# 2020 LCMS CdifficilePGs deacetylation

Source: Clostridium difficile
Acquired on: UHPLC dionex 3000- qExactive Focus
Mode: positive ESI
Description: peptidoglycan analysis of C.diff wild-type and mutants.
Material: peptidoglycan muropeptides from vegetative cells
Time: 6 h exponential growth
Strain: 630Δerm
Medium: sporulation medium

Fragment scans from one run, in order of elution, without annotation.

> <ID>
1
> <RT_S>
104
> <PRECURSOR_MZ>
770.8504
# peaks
362.926 ... 20%
294.939 ... 6%
227.955 ... 5%
226.951 ... 100%
158.964 ... 12%
90.977 ... 13%

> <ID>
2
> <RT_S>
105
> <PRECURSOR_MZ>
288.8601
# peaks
288.860 ... 100%
204.923 ... 15%
186.912 ... 79%
90.977 ... 4%

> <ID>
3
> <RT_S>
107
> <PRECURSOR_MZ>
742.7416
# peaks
546.788 ... 33%
530.781 ... 6%
528.778 ... 100%
510.768 ... 56%
506.795 ... 4%
492.758 ... 8%
488.787 ... 4%
448.810 ... 10%
426.830 ... 19%
408.819 ... 12%
404.847 ... 4%
386.837 ... 4%

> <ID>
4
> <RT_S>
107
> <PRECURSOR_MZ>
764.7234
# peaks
630.726 ... 24%
612.716 ... 26%
594.704 ... 6%
568.771 ... 29%
552.760 ... 6%
550.760 ... 100%
532.749 ... 56%
528.779 ... 27%
510.768 ... 20%
164.930 ... 8%
142.948 ... 35%

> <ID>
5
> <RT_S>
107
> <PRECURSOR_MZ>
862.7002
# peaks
666.746 ... 11%
648.737 ... 27%
630.727 ... 42%
612.714 ... 28%
568.770 ... 79%
550.760 ... 100%
546.788 ... 11%
532.749 ... 21%
528.777 ... 24%
510.768 ... 8%
142.948 ... 25%

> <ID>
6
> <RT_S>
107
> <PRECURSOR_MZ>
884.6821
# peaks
688.730 ... 19%
670.718 ... 61%
652.708 ... 100%
643.695 ... 5%
634.697 ... 51%
630.729 ... 8%
621.730 ... 14%
612.725 ... 17%
603.721 ... 16%
590.753 ... 73%
572.741 ... 12%
568.768 ... 12%
550.761 ... 17%
164.930 ... 9%
142.948 ... 28%

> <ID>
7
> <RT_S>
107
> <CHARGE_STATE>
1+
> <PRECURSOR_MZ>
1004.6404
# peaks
790.682 ... 12%
772.668 ... 29%
754.657 ... 41%
736.649 ... 17%
732.677 ... 6%
723.675 ... 9%
714.677 ... 13%
710.711 ... 65%
705.664 ... 8%
701.701 ... 9%
692.701 ... 100%
683.693 ... 18%
674.690 ... 98%
670.717 ... 7%
665.683 ... 11%
656.678 ... 13%
652.714 ... 14%
590.753 ... 10%
142.948 ... 8%

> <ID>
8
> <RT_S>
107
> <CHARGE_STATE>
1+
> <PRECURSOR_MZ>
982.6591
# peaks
768.688 ... 5%
750.685 ... 6%
732.676 ... 10%
688.729 ... 59%
672.714 ... 4%
670.718 ... 100%
661.713 ... 7%
652.708 ... 63%
639.745 ... 7%
634.695 ... 14%
630.733 ... 17%
621.730 ... 16%
612.724 ... 10%
590.753 ... 47%
572.742 ... 5%
568.767 ... 5%
550.759 ... 5%
142.948 ... 7%

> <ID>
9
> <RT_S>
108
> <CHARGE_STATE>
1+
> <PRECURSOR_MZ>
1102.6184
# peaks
808.687 ... 20%
790.678 ... 44%
772.667 ... 48%
754.657 ... 31%
750.690 ... 8%
741.690 ... 13%
736.648 ... 9%
732.682 ... 18%
723.679 ... 11%
714.673 ... 10%
712.716 ... 7%
710.711 ... 100%
701.706 ... 19%
692.701 ... 87%
683.694 ... 18%
674.690 ... 47%
670.719 ... 7%
656.677 ... 6%
652.708 ... 6%
590.750 ... 4%

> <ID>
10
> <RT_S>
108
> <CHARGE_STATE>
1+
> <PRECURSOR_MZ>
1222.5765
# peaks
910.635 ... 9%
892.628 ... 13%
874.617 ... 13%
856.608 ... 5%
834.625 ... 5%
832.662 ... 4%
830.670 ... 75%
814.655 ... 4%
812.659 ... 100%
803.654 ... 18%
794.649 ... 69%
785.647 ... 8%
781.690 ... 7%
776.641 ... 20%
772.676 ... 15%
763.671 ... 14%
754.667 ... 11%
745.653 ... 4%
732.693 ... 41%
714.685 ... 9%
710.704 ... 5%

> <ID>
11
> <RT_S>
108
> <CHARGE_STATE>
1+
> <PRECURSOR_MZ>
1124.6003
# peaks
892.622 ... 5%
874.619 ... 10%
856.596 ... 6%
830.670 ... 34%
813.654 ... 5%
812.659 ... 77%
803.649 ... 8%
794.649 ... 100%
785.650 ... 17%
776.638 ... 60%
772.674 ... 13%
767.630 ... 5%
763.667 ... 9%
758.628 ... 5%
754.664 ... 24%
745.662 ... 14%
736.649 ... 7%
732.693 ... 75%
723.685 ... 6%
714.683 ... 28%
710.710 ... 9%
692.699 ... 6%
674.686 ... 6%

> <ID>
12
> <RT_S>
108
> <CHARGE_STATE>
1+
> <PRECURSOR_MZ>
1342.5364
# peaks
994.559 ... 5%
950.629 ... 56%
934.611 ... 6%
932.618 ... 93%
923.608 ... 7%
916.597 ... 6%
914.609 ... 83%
905.594 ... 4%
901.625 ... 5%
896.597 ... 42%
892.635 ... 13%
884.620 ... 5%
883.628 ... 19%
878.582 ... 13%
875.619 ... 5%
874.624 ... 32%
865.618 ... 27%
856.613 ... 14%
854.647 ... 6%
852.652 ... 100%
847.607 ... 8%
843.649 ... 13%
834.643 ... 83%
830.664 ... 5%
825.634 ... 10%
816.631 ... 34%
812.652 ... 7%
798.617 ... 12%

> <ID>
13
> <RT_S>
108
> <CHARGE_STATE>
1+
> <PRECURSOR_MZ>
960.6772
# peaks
666.748 ... 50%
648.737 ... 66%
630.726 ... 50%
612.716 ... 15%
608.756 ... 9%
599.747 ... 7%
590.739 ... 6%
570.767 ... 6%
568.770 ... 100%
559.764 ... 6%
550.761 ... 51%
546.794 ... 9%
532.742 ... 8%
528.778 ... 11%
142.948 ... 7%

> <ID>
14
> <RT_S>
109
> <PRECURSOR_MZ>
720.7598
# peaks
524.803 ... 37%
506.796 ... 75%
488.785 ... 39%
470.775 ... 8%
426.830 ... 100%
408.819 ... 30%
404.848 ... 41%
386.837 ... 26%
284.889 ... 11%

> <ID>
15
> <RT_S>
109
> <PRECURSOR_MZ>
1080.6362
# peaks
786.704 ... 9%
768.695 ... 12%
750.686 ... 12%
732.675 ... 7%
690.732 ... 5%
688.729 ... 100%
679.724 ... 14%
670.719 ... 95%
661.713 ... 12%
652.708 ... 39%
639.739 ... 10%
634.698 ... 5%
630.736 ... 15%
621.731 ... 7%
590.752 ... 26%
142.948 ... 4%

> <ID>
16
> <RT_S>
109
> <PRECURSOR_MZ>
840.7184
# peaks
546.789 ... 88%
528.778 ... 100%
510.766 ... 24%
506.795 ... 5%
448.810 ... 5%
426.829 ... 10%

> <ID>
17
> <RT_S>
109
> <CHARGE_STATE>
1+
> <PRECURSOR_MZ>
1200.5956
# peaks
810.690 ... 5%
808.688 ... 70%
790.678 ... 71%
781.674 ... 7%
772.667 ... 43%
759.696 ... 10%
754.655 ... 18%
750.694 ... 22%
741.688 ... 20%
732.683 ... 20%
723.678 ... 12%
714.671 ... 4%
712.709 ... 4%
710.711 ... 100%
701.705 ... 16%
692.702 ... 44%
674.691 ... 16%

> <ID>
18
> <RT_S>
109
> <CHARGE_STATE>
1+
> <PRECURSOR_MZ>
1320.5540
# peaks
928.647 ... 17%
910.637 ... 25%
892.624 ... 19%
874.615 ... 11%
870.660 ... 4%
861.649 ... 6%
852.642 ... 6%
843.640 ... 5%
834.628 ... 4%
832.670 ... 5%
831.682 ... 4%
830.670 ... 100%
821.665 ... 18%
814.665 ... 4%
813.662 ... 6%
812.660 ... 86%
803.657 ... 16%
794.649 ... 34%
781.677 ... 8%
776.636 ... 9%
772.679 ... 9%
763.672 ... 7%
754.665 ... 5%
732.692 ... 22%

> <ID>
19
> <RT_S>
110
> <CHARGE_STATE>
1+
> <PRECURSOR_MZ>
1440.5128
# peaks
1048.600 ... 5%
1030.593 ... 6%
1012.591 ... 7%
994.580 ... 6%
952.632 ... 8%
951.621 ... 4%
950.629 ... 97%
941.629 ... 7%
934.619 ... 6%
932.619 ... 100%
923.613 ... 11%
914.609 ... 55%
905.604 ... 9%
901.638 ... 12%
896.600 ... 20%
893.631 ... 4%
892.637 ... 24%
884.631 ... 5%
883.631 ... 30%
878.590 ... 7%
874.624 ... 25%
865.620 ... 15%
856.614 ... 8%
854.653 ... 5%
852.652 ... 71%
843.651 ... 7%
834.643 ... 42%
825.635 ... 6%
816.633 ... 12%

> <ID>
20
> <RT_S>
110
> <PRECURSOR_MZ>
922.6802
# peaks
659.724 ... 5%
650.724 ... 9%
641.716 ... 18%
632.713 ... 13%
628.750 ... 14%
620.747 ... 4%
619.747 ... 33%
611.738 ... 9%
610.739 ... 60%
602.734 ... 8%
601.733 ... 66%
592.729 ... 39%
583.721 ... 13%
579.761 ... 29%
570.756 ... 51%
561.753 ... 38%
552.746 ... 15%
262.907 ... 9%
164.930 ... 19%
142.948 ... 100%

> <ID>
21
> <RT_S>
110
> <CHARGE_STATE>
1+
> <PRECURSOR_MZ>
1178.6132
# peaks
786.706 ... 31%
768.695 ... 19%
750.685 ... 10%
690.731 ... 6%
688.730 ... 100%
679.725 ... 15%
670.719 ... 49%
661.715 ... 6%
652.707 ... 13%
639.741 ... 6%
630.735 ... 6%
590.753 ... 11%

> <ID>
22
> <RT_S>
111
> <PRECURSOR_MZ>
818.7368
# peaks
524.806 ... 100%
506.797 ... 75%
488.787 ... 23%
426.830 ... 81%
408.822 ... 6%
404.848 ... 26%
386.838 ... 8%

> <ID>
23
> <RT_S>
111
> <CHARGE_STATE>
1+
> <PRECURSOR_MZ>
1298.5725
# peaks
906.668 ... 6%
888.653 ... 6%
810.690 ... 6%
808.688 ... 100%
799.685 ... 7%
790.678 ... 55%
772.667 ... 21%
759.699 ... 15%
754.656 ... 6%
750.694 ... 18%
741.689 ... 12%
732.688 ... 6%
710.711 ... 56%
701.707 ... 5%
692.700 ... 15%
674.694 ... 4%

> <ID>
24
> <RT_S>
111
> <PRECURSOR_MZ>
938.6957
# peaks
644.765 ... 10%
626.755 ... 8%
608.744 ... 5%
548.791 ... 5%
546.789 ... 100%
528.778 ... 51%
510.768 ... 6%

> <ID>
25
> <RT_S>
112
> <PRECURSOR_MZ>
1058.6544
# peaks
668.744 ... 5%
666.748 ... 100%
648.737 ... 62%
630.726 ... 26%
617.760 ... 13%
612.720 ... 6%
608.754 ... 10%
599.750 ... 6%
568.770 ... 63%
559.766 ... 5%
550.761 ... 20%
546.792 ... 6%

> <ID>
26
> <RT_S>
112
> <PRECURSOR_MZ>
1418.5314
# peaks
930.654 ... 4%
928.647 ... 54%
910.637 ... 38%
892.627 ... 19%
874.616 ... 6%
832.675 ... 5%
830.670 ... 100%
821.664 ... 9%
812.660 ... 50%
803.654 ... 4%
794.650 ... 12%
732.695 ... 11%

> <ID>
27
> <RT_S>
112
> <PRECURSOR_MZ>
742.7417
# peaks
546.788 ... 34%
530.782 ... 5%
528.779 ... 100%
510.768 ... 55%
506.794 ... 4%
492.758 ... 8%
448.810 ... 11%
426.830 ... 17%
408.819 ... 12%
404.849 ... 5%
142.948 ... 9%

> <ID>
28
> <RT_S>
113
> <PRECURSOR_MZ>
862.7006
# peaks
666.749 ... 6%
648.738 ... 26%
630.724 ... 44%
612.717 ... 30%
570.771 ... 4%
568.771 ... 90%
550.761 ... 100%
546.787 ... 16%
532.749 ... 23%
528.779 ... 27%
510.764 ... 5%
142.948 ... 7%

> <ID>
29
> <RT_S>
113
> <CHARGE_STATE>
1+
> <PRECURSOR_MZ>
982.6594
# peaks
770.710 ... 15%
769.706 ... 14%
768.708 ... 6%
752.698 ... 11%
750.688 ... 6%
735.169 ... 21%
733.652 ... 5%
733.160 ... 4%
704.195 ... 6%
703.693 ... 5%
702.684 ... 10%
690.738 ... 4%
688.730 ... 66%
670.718 ... 100%
652.708 ... 76%
634.697 ... 12%
590.753 ... 51%
568.773 ... 5%
550.761 ... 5%

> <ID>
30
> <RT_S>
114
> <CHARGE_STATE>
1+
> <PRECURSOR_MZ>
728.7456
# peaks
532.793 ... 12%
516.798 ... 9%
514.782 ... 100%
496.771 ... 18%

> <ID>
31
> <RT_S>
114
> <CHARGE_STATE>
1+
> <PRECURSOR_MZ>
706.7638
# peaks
510.811 ... 22%
494.803 ... 5%
492.800 ... 100%
474.789 ... 8%
430.844 ... 9%
412.833 ... 34%
394.823 ... 8%

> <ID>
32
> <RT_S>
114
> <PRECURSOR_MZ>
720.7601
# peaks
645.214 ... 6%
636.734 ... 5%
524.805 ... 29%
506.796 ... 49%
488.785 ... 46%
470.773 ... 5%
426.830 ... 100%
408.819 ... 26%
404.848 ... 42%
386.835 ... 10%
284.889 ... 10%
249.926 ... 5%
113.073 ... 4%
93.016 ... 5%

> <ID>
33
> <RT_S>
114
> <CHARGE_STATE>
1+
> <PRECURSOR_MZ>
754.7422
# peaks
640.759 ... 9%
638.755 ... 100%
620.744 ... 76%
602.735 ... 43%
558.789 ... 47%
540.778 ... 50%

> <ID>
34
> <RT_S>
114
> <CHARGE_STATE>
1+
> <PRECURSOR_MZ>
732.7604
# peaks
616.774 ... 7%
598.763 ... 44%
580.749 ... 5%
536.807 ... 24%
520.802 ... 5%
518.797 ... 100%

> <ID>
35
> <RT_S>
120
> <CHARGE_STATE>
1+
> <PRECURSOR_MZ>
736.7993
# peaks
656.832 ... 23%
639.824 ... 4%
638.823 ... 79%
620.807 ... 4%
559.863 ... 4%
558.858 ... 95%
541.853 ... 8%
540.846 ... 100%

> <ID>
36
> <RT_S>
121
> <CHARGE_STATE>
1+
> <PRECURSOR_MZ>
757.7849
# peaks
678.817 ... 4%
660.806 ... 7%
580.839 ... 15%
579.843 ... 7%
563.837 ... 6%
562.828 ... 100%
561.832 ... 70%

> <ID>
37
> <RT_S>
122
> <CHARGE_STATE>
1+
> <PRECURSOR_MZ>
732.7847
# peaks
636.831 ... 8%
556.864 ... 8%
538.849 ... 12%
537.843 ... 6%
536.832 ... 100%
518.821 ... 5%
474.876 ... 13%

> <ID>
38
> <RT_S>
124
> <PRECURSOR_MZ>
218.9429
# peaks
205.159 ... 11%
193.159 ... 8%
175.149 ... 6%
172.953 ... 7%
165.091 ... 4%
154.941 ... 6%
153.092 ... 4%
120.966 ... 100%
111.081 ... 7%

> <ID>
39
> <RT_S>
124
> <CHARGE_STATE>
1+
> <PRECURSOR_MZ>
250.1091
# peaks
250.109 ... 19%
233.102 ... 14%
232.099 ... 100%
214.088 ... 17%
208.099 ... 29%
190.088 ... 9%
172.077 ... 5%
60.045 ... 4%

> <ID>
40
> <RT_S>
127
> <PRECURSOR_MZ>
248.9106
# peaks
248.911 ... 6%
233.102 ... 9%
232.099 ... 100%
231.102 ... 19%
214.088 ... 16%
208.099 ... 25%
207.102 ... 5%
190.088 ... 9%
60.045 ... 5%
